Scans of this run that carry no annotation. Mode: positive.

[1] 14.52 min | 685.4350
masses: [685.4314, 405.2611, 279.9213, 83.0859]
heights: [100, 51, 4, 4]

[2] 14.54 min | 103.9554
masses: [87.0441, 86.0964, 80.9398, 98.9502]
heights: [100, 52, 23, 20]

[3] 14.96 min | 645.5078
masses: [645.5040, 363.2504, 223.1306, 439.0792, 397.9403]
heights: [100, 37, 10, 7, 5]

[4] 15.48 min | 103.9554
masses: [86.0965, 87.0998]
heights: [100, 13]

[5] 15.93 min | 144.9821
masses: [122.0192, 121.9661, 97.0076, 99.0440, 71.0494, 127.0389, 103.9555, 78.9972]
heights: [100, 39, 17, 15, 4, 3, 3, 2]

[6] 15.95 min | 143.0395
masses: [120.0236, 97.0076, 78.9972, 79.0180, 102.0130, 88.0231, 84.9598, 138.0340]
heights: [100, 43, 6, 6, 6, 3, 2, 2]

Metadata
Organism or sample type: Solanum lycopersicum
Mass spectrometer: Q Exactive
Study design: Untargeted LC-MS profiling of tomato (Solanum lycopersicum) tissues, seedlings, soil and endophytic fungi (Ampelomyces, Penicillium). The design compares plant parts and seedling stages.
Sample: method: Scherzo column, positive ESI, Q Exactive; material: Seedling; extract: methanol-water (1:1); time: 2 days post planting
Title: Tomato Endophyte Positive Mode
Tags: Tomato, Endophyte
